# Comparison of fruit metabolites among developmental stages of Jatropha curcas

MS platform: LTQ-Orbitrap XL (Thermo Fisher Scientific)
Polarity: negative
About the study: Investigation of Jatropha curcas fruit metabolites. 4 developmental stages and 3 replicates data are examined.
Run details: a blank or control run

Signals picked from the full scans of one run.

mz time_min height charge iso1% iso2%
239.128 38.87 8.7e4 - - -
144.992 38.93 7.9e4 - - -
198.963 38.93 7.4e4 - - -
490.128 38.96 1.6e5 - - -
355.142 38.96 1.4e5 - - -
406.270 38.96 1.3e5 - - -
579.105 38.96 7.7e4 - - -
577.108 39.02 3.2e5 - - -
405.267 39.05 6.1e5 - - -
391.119 39.05 2.4e5 1 15 -
708.370 39.05 1.3e5 - - -
579.230 39.05 1.2e5 1 34 73
337.132 39.13 6.1e5 - - -
162.953 39.16 2.0e6 - - -
578.111 39.19 9.8e4 - - -
393.116 39.25 1.2e5 - - -
338.134 39.25 8.9e4 - - -
1319.648 39.61 2.7e5 - - -
198.962 39.67 7.7e4 - - -
576.116 39.78 7.6e4 - - -
699.218 39.87 7.3e4 - - -
359.261 40.02 1.1e5 - - -
395.238 40.08 1.4e5 - - -
162.953 40.14 2.3e6 - - -
581.227 40.14 7.7e4 - - -
422.257 40.17 8.5e4 - - -
421.262 40.17 8.5e4 - - -
544.965 40.20 7.9e4 - - -
198.963 40.22 7.3e4 - - -
160.956 40.43 3.5e6 - - -
431.219 40.43 1.1e5 - - -
144.992 40.55 8.1e4 - - -
1451.796 40.58 7.7e4 - - -
198.963 40.64 7.8e4 - - -
577.214 40.70 1.1e5 - - -
393.222 40.75 8.7e4 - - -
494.968 40.87 6.2e5 1 12 -
430.972 40.87 4.2e5 - - -
447.250 40.93 8.8e4 - - -
162.953 41.08 2.3e6 - - -
297.152 41.23 4.5e5 - - -
444.245 41.40 7.3e4 - - -
229.180 41.43 2.4e5 - - -
298.156 41.46 9.5e4 - - -
392.291 41.55 9.8e4 - - -
577.152 41.55 7.3e4 - - -
1099.677 41.67 8.2e4 - - -
375.293 41.73 3.3e5 1 25 -
112.985 41.73 1.0e5 - - -
160.956 41.87 3.7e6 - - -
1049.288 41.87 2.7e5 1 46 -
1052.288 41.87 7.9e4 - - -
577.216 41.87 7.6e4 - - -
706.354 41.90 8.4e4 - - -
266.964 42.11 1.0e5 - - -
198.961 42.11 7.6e4 - - -
830.589 42.14 1.2e5 - - -
590.052 42.43 1.0e5 - - -
395.238 42.43 7.7e4 - - -
357.246 42.49 9.6e4 - - -
265.147 42.52 9.7e5 - - -
162.953 42.67 2.4e6 - - -
750.535 42.70 1.2e5 - - -
198.962 42.73 7.3e4 - - -
532.129 42.79 1.5e5 - - -
577.213 42.79 7.9e4 - - -
1051.284 42.85 1.9e5 - - -
411.151 42.93 1.0e5 - - -
198.961 43.05 7.6e4 - - -
452.277 43.11 7.4e4 - - -
673.419 43.17 8.4e4 - - -
392.291 43.20 1.2e5 - - -
160.956 43.26 4.0e6 - - -
162.953 43.26 2.4e6 - - -
112.986 43.29 8.0e4 - - -
649.130 43.29 7.2e4 - - -
266.151 43.41 1.2e5 - - -
160.956 43.47 4.0e6 - - -
534.126 43.49 1.0e5 - - -
749.532 43.55 2.7e5 - - -
699.217 43.61 1.1e5 - - -
480.969 43.76 2.9e5 - - -
544.965 43.79 4.7e5 1 14 -
162.953 43.88 2.6e6 - - -
594.961 43.94 1.1e5 - - -
745.500 44.03 4.7e5 - - -
391.288 44.05 5.5e5 - - -
243.196 44.05 2.4e5 1 18 -
565.232 44.11 9.6e4 - - -
160.956 44.23 4.1e6 - - -
565.251 44.41 1.5e5 - - -
683.464 44.50 6.9e5 1 44 -
695.394 44.56 8.2e4 - - -
198.961 44.64 7.3e4 - - -
381.259 44.76 2.1e5 1 26 -
198.962 44.76 7.9e4 - - -
694.391 44.85 2.1e5 - - -
567.248 44.85 1.0e5 - - -
162.953 44.88 2.9e6 - - -
714.514 44.94 2.1e5 1 31 -
383.256 45.00 7.7e4 - - -
160.956 45.35 4.4e6 - - -
563.235 45.35 1.5e5 - - -
198.960 45.35 7.9e4 - - -
350.109 45.38 7.6e4 - - -
265.147 45.44 3.5e6 1 12 4
1095.472 45.44 1.1e5 1 48 -
699.217 45.44 9.0e4 - - -
747.437 45.44 7.4e4 - - -
160.956 45.47 4.1e6 - - -
673.419 45.50 3.2e5 1 35 -
803.501 45.50 7.6e4 - - -
710.386 45.62 7.2e4 - - -
574.326 45.68 9.9e4 - - -
784.446 45.70 4.3e5 - - -
389.272 45.70 2.5e5 - - -
746.504 45.70 2.4e5 - - -
693.379 45.70 7.3e4 - - -
160.956 45.85 4.4e6 - - -
867.291 45.88 7.8e4 - - -
786.443 45.97 3.1e5 - - -
470.260 45.97 3.0e5 - - -
490.128 45.97 1.3e5 - - -
346.144 45.97 1.1e5 - - -
518.263 45.97 1.0e5 - - -
397.254 46.06 7.6e4 - - -
719.192 46.09 2.1e5 - - -
787.446 46.09 1.3e5 1 44 -
794.475 46.09 1.3e5 - - -
685.470 46.12 8.8e4 - - -
395.238 46.18 8.8e4 - - -
311.168 46.24 1.3e6 - - -
313.238 46.24 7.8e4 - - -
379.243 46.29 1.7e5 - - -
1141.494 46.35 9.3e4 - - -
992.687 46.35 9.0e4 - - -
431.219 46.41 1.1e5 - - -
692.375 46.44 1.7e5 - - -
297.152 46.44 7.7e4 - - -
720.196 46.56 9.0e4 - - -
162.953 46.62 3.2e6 - - -
160.956 46.71 4.7e6 - - -
594.961 46.71 4.4e5 - - -
530.965 46.71 2.6e5 - - -
257.212 46.71 2.1e5 1 21 -
271.227 46.74 1.1e5 - - -
381.240 46.97 7.2e4 - - -
312.171 47.03 2.6e5 - - -
719.440 47.03 1.8e5 1 51 -
433.235 47.03 1.3e5 - - -
198.960 47.03 7.7e4 - - -
313.164 47.03 7.5e4 - - -
309.173 47.12 2.2e5 - - -
162.953 47.21 2.9e6 - - -
408.268 47.21 1.4e5 - - -
574.325 47.27 2.0e5 - - -
425.239 47.27 1.5e5 - - -
644.958 47.27 1.2e5 - - -
490.128 47.27 8.5e4 - - -
785.449 47.53 1.9e5 - - -
219.965 47.59 5.4e5 - - -
160.956 47.71 4.6e6 - - -
162.953 47.74 3.2e6 - - -
162.953 47.83 3.1e6 - - -
160.956 47.86 4.9e6 - - -
518.264 47.89 1.0e5 - - -
449.311 48.03 2.9e5 - - -
160.956 48.15 4.8e6 - - -
162.953 48.15 3.1e6 - - -
1153.773 48.15 8.4e4 - - -
866.298 48.21 1.1e5 - - -
576.322 48.30 9.9e4 - - -
520.259 48.30 8.1e4 - - -
198.953 48.30 8.0e4 - - -
162.953 48.33 3.0e6 - - -
1078.764 48.39 1.5e5 1 64 41
739.526 48.42 8.2e4 - - -
993.678 48.48 8.1e4 - - -
162.953 48.65 2.9e6 - - -
350.109 48.65 7.2e4 - - -
826.447 48.86 8.4e4 - - -
160.956 49.01 4.6e6 - - -
162.953 49.01 3.0e6 - - -
271.227 49.01 3.6e5 1 17 -
550.260 49.04 7.8e4 - - -
679.499 49.10 1.6e5 1 49 -
888.452 49.10 7.4e4 - - -
1091.736 49.13 1.9e5 - - -
713.511 49.16 4.9e5 - - -
421.225 49.16 1.2e5 - - -
160.956 49.25 4.7e6 - - -
951.752 49.25 1.0e5 1 56 -
717.445 49.28 3.1e5 1 38 -
1092.739 49.28 1.6e5 - - -
791.463 49.28 9.5e4 1 42 -
309.173 49.31 2.6e6 1 13 -
847.526 49.34 1.0e5 1 51 -
888.454 49.34 9.1e4 1 52 -
993.692 49.40 7.7e4 - - -
1405.944 49.40 7.2e4 - - -
162.953 49.46 2.9e6 - - -
518.264 49.46 1.7e5 - - -
865.295 49.52 2.5e5 - - -
160.956 49.55 4.6e6 - - -
520.261 49.55 7.3e4 - - -
1157.805 49.61 7.5e4 - - -
580.962 49.64 1.7e5 - - -
644.958 49.70 2.5e5 - - -
160.956 49.73 4.8e6 - - -
397.226 49.79 1.5e5 - - -
576.322 49.79 1.2e5 - - -
518.257 49.79 1.0e5 - - -
1326.044 49.82 8.5e4 - - -
1155.510 49.85 7.2e4 - - -
353.199 49.91 2.2e5 1 18 -
160.956 50.03 4.6e6 - - -
1178.428 50.09 1.6e6 1 56 -
1181.436 50.09 1.2e5 - - -
455.249 50.09 1.2e5 - - -
705.569 50.09 8.8e4 - - -
162.953 50.14 3.2e6 - - -
520.339 50.23 7.5e4 - - -
753.579 50.23 7.5e4 - - -
326.187 50.38 3.0e5 1 10 -
1121.783 50.38 1.8e5 - - -
544.278 50.44 1.0e5 - - -
160.956 50.47 4.7e6 - - -
454.267 50.47 2.0e5 - - -
584.354 50.47 1.0e5 - - -
447.235 50.47 9.0e4 - - -
733.455 50.50 3.3e5 - - -
834.349 50.50 7.6e4 - - -
408.263 50.53 9.0e4 - - -
425.239 50.56 1.4e5 1 31 -
325.184 50.59 1.6e6 - - -
441.252 50.59 9.0e4 - - -
453.270 50.65 3.9e6 1 18 6
407.264 50.65 1.2e6 - - -
1122.786 50.65 1.5e5 - - -
339.199 50.65 1.3e5 - - -
271.227 50.65 1.1e5 - - -
851.513 50.68 7.5e4 - - -
967.762 50.80 1.5e5 - - -
160.956 50.86 4.6e6 - - -
408.268 50.86 2.3e5 - - -
353.199 50.92 1.8e6 1 17 4
761.471 50.92 2.7e5 1 36 -
531.247 50.95 1.7e5 - - -
891.552 50.95 9.1e4 1 42 -
327.179 50.95 8.2e4 - - -
443.241 50.98 4.5e6 1 14 36
293.179 50.98 2.0e6 - - -
441.280 50.98 4.2e5 - - -
444.238 50.98 2.4e5 - - -
467.231 50.98 2.0e5 - - -
807.474 50.98 1.0e5 - - -
446.235 50.98 7.9e4 - - -
1041.781 51.07 9.4e4 1 66 -
439.283 51.10 1.0e6 1 21 -
701.450 51.10 3.4e5 1 43 -
294.182 51.10 3.0e5 1 9 -
446.242 51.10 2.6e5 - - -
311.168 51.10 1.9e5 - - -
734.458 51.10 1.8e5 - - -
694.955 51.10 1.3e5 - - -
442.284 51.10 8.3e4 - - -
198.957 51.10 7.5e4 - - -
409.262 51.13 9.2e4 - - -
285.243 51.16 1.1e5 - - -
365.264 51.16 9.2e4 - - -
693.515 51.19 8.0e4 - - -
936.761 51.28 7.9e4 - - -
295.174 51.31 8.7e4 - - -
162.953 51.34 3.1e6 - - -
513.301 51.34 3.0e5 - - -
160.956 51.37 4.7e6 - - -
759.371 51.43 1.9e5 - - -
626.275 51.43 1.1e5 - - -
198.958 51.43 7.3e4 - - -
935.757 51.49 1.1e5 - - -
843.531 51.52 1.2e5 - - -
968.765 51.52 1.0e5 - - -
831.531 51.55 1.1e5 1 48 -
591.278 51.55 1.1e5 - - -
377.272 51.64 1.4e5 - - -
993.691 51.67 1.3e5 - - -
198.955 51.70 8.5e4 - - -
765.554 51.73 1.4e5 - - -
705.570 51.73 1.1e5 - - -
160.956 51.76 4.6e6 - - -
515.298 51.76 1.2e5 - - -
1180.434 51.79 3.4e5 - - -
367.243 51.79 1.1e5 - - -
753.579 51.79 8.7e4 - - -
775.469 51.79 8.4e4 - - -
160.956 51.91 4.6e6 - - -
758.382 51.91 3.6e5 - - -
497.342 51.94 1.7e5 - - -
496.349 51.94 9.3e4 - - -
397.226 51.97 8.2e5 1 21 4
805.497 51.97 1.1e5 1 51 -
742.505 51.97 7.3e4 - - -
757.376 52.02 2.1e6 - - -
523.330 52.02 7.9e4 - - -
623.275 52.05 5.1e5 - - -
680.341 52.05 7.6e4 - - -
519.318 52.14 7.8e4 - - -
707.530 52.17 1.2e5 - - -
520.339 52.17 1.1e5 - - -
704.567 52.26 2.9e5 - - -
541.250 52.26 8.5e4 - - -
411.347 52.26 7.9e4 - - -
839.573 52.26 7.3e4 - - -
758.367 52.29 4.0e5 - - -
779.515 52.29 1.1e5 - - -
198.958 52.29 7.4e4 - - -
577.555 52.29 7.3e4 - - -
160.956 52.32 4.7e6 - - -
600.341 52.32 2.0e5 1 25 -
1112.821 52.32 8.0e4 - - -
299.259 52.35 1.3e5 - - -
631.227 52.38 1.7e5 - - -
699.290 52.41 8.1e4 - - -
756.373 52.45 5.6e6 - - -
584.354 52.45 1.0e5 - - -
802.532 52.45 8.6e4 - - -
198.961 52.45 7.6e4 - - -
627.233 52.48 1.1e6 - - -
679.337 52.50 2.0e5 - - -
160.956 52.53 4.6e6 - - -
625.272 52.53 3.2e5 - - -
624.278 52.60 1.5e5 - - -
520.339 52.66 1.2e5 - - -
577.316 52.69 1.0e5 - - -
1111.818 52.69 8.3e4 - - -
269.212 52.69 7.3e4 - - -
630.234 52.74 2.2e5 - - -
778.585 52.74 2.1e5 - - -
520.261 52.74 8.8e4 - - -
441.252 52.77 2.7e5 1 27 -
628.237 52.81 2.8e5 - - -
577.225 52.81 7.3e4 - - -
697.293 52.95 1.3e5 - - -
218.966 52.95 7.7e4 - - -
160.956 52.98 4.3e6 - - -
629.230 52.98 7.8e5 - - -
701.252 52.98 3.2e5 - - -
350.109 52.98 8.3e4 - - -
753.579 53.02 1.1e5 - - -
761.306 53.05 8.9e4 - - -
584.354 53.05 8.1e4 - - -
647.341 53.14 1.3e5 - - -
633.289 53.14 8.4e4 - - -
707.530 53.17 8.0e4 - - -
801.529 53.23 1.4e5 - - -
753.579 53.32 9.0e4 - - -
702.255 53.35 1.2e5 - - -
1035.836 53.35 8.8e4 - - -
198.966 53.35 7.7e4 - - -
701.450 53.50 1.2e5 - - -
694.955 53.50 1.1e5 - - -
935.757 53.50 7.5e4 1 66 -
831.530 53.50 7.4e4 - - -
293.179 53.53 9.8e5 1 14 -
518.257 53.53 1.3e5 - - -
865.548 53.53 1.0e5 - - -
485.276 53.53 7.4e4 - - -
682.370 53.71 7.9e4 - - -
552.239 53.74 1.1e5 - - -
779.588 53.74 9.9e4 - - -
704.251 53.80 1.1e5 - - -
726.535 53.83 9.2e4 - - -
940.555 53.83 8.4e4 - - -
825.585 53.89 2.2e5 - - -
1217.697 53.95 7.8e4 - - -
198.969 53.95 7.7e4 - - -
827.580 53.98 1.1e5 - - -
162.953 54.01 2.8e6 - - -
160.956 54.04 4.5e6 - - -
829.544 54.10 7.5e4 - - -
1009.577 54.13 9.2e4 - - -
861.540 54.19 1.2e6 - - -
1033.841 54.19 2.4e5 - - -
703.248 54.19 2.3e5 - - -
518.264 54.19 2.2e5 - - -
441.262 54.19 1.1e5 - - -
350.109 54.19 9.0e4 - - -
1035.838 54.19 7.2e4 - - -
863.536 54.22 7.6e5 1 58 -
519.256 54.22 4.8e5 1 23 -
937.555 54.22 4.0e5 - - -
681.334 54.22 1.3e5 - - -
966.431 54.22 8.8e4 1 50 -
758.317 54.28 2.1e5 - - -
1034.843 54.28 1.8e5 - - -
753.418 54.28 1.5e5 - - -
753.579 54.32 1.2e5 - - -
681.552 54.35 1.2e5 - - -
520.260 54.35 1.1e5 - - -
725.560 54.38 7.4e4 - - -
